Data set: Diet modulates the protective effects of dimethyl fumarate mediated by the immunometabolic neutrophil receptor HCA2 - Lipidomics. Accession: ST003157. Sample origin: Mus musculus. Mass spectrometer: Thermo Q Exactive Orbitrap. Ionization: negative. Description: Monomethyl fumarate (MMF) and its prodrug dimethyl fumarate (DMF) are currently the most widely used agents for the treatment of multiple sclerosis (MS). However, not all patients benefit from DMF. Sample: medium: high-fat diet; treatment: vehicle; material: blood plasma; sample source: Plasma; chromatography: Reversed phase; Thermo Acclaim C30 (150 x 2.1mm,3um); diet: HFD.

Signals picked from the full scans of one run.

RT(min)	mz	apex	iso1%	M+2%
1.19	1222.6688	6.1e5	-	-
1.19	1553.8090	5.8e5	-	-
1.19	1133.6137	4.6e5	-	-
1.22	1475.7933	7.5e5	63	52
1.22	1519.8206	6.9e5	82	61
1.22	1299.6898	5.5e5	-	-
1.22	1563.8441	5.3e5	83	-
1.22	1607.8699	5.2e5	73	62
1.22	516.8249	5.1e5	-	-
1.22	568.8392	4.9e5	-	-
1.22	1651.8980	3.9e5	93	-
1.22	584.8126	3.6e5	-	-
1.22	1695.9212	3.3e5	84	67
1.22	1533.7514	3.2e5	72	96
1.22	594.8416	3.0e5	-	-
1.22	1489.7212	2.9e5	-	-
1.22	1543.7783	2.9e5	-	-
1.22	526.8536	2.8e5	-	-
1.22	1739.9488	2.5e5	-	-
1.22	1621.7998	2.4e5	-	-
1.22	1666.8268	2.4e5	-	-
1.22	1434.7722	2.3e5	-	-
1.22	1783.9736	2.3e5	72	51
1.22	1446.7021	1.9e5	117	-
1.22	1566.8484	1.8e5	-	-
1.22	1827.9996	1.3e5	-	-
1.26	1431.7669	6.9e5	72	55
1.26	1387.7411	6.5e5	68	64
1.26	1343.7157	5.5e5	85	56
1.26	1255.6645	4.1e5	61	-
1.26	454.7015	3.9e5	-	-
1.26	1211.6386	3.0e5	-	-
1.26	1577.7786	2.9e5	58	-
1.26	359.1188	2.7e5	-	-
1.26	1167.6109	1.8e5	-	-
1.26	1123.5869	1.6e5	-	-
1.26	1313.6221	1.4e5	-	-
1.30	460.6473	8.1e5	-	-
1.30	502.6316	7.2e5	-	-
1.30	560.5902	6.9e5	-	-
1.30	458.6502	6.6e5	-	-
1.30	462.6443	6.5e5	-	-
1.30	444.6731	6.1e5	-	-
1.30	562.5874	5.9e5	-	-
1.30	395.0953	5.4e5	-	-
1.30	522.5997	4.3e5	-	-
1.30	268.7998	3.6e5	-	-
1.30	256.1089	2.0e5	-	-
1.30	397.0925	1.9e5	-	-
1.30	315.1169	1.1e5	-	-
1.34	1653.9003	2.2e5	-	-
1.34	315.0955	1.2e5	-	-
1.39	319.0461	2.3e5	-	-
1.43	351.0118	7.5e5	-	-
1.43	313.0650	6.8e5	-	-
1.43	335.0469	4.4e5	-	-
1.43	281.1389	3.3e5	-	-
1.43	361.2017	3.1e5	-	-
1.43	393.2543	2.9e5	-	-
1.43	512.2674	2.6e5	-	-
1.43	1575.8862	2.2e5	-	-
1.43	428.1113	2.2e5	-	-
1.43	316.0413	1.7e5	-	-
1.43	352.9964	1.6e5	-	-
1.43	343.2122	1.5e5	-	-
1.43	351.0211	1.3e5	-	-
1.43	418.9995	8.8e4	-	-
1.43	430.9610	5.3e4	-	-
1.47	300.0048	3.0e5	-	-
1.47	341.9993	2.9e5	-	-
1.47	496.2731	1.7e5	-	-
1.47	363.2176	1.5e5	-	-
1.47	359.1880	1.2e5	-	-
1.47	345.9994	1.2e5	-	-
1.47	368.9843	8.2e4	-	-
1.47	414.9877	6.1e4	-	-
1.52	283.1548	5.1e5	22	-
1.52	347.0027	4.8e5	11	41
1.52	439.2464	4.6e5	22	32
1.52	449.2753	3.8e5	-	-
1.52	345.2069	2.0e5	-	-
1.52	779.3649	1.5e5	-	-
1.52	298.1658	1.2e5	-	-
1.52	273.0727	9.4e4	-	-
1.55	556.3247	2.1e5	-	-
1.55	331.1912	2.0e5	-	-
1.55	315.1270	1.8e5	-	-
1.55	403.2700	1.3e5	-	-
1.55	401.2542	1.2e5	-	-
1.55	505.3171	8.8e4	-	-
1.55	711.1465	8.3e4	-	-
1.55	305.1426	6.0e4	-	-
1.55	747.1227	5.1e4	-	-
1.55	309.2070	5.0e4	-	-
1.59	407.2799	4.1e5	21	-
1.59	427.1693	2.6e5	-	-
1.59	496.3039	1.2e5	-	-
1.59	687.0693	8.9e4	-	-
1.59	705.3284	8.1e4	-	-
1.59	519.1490	7.3e4	-	-
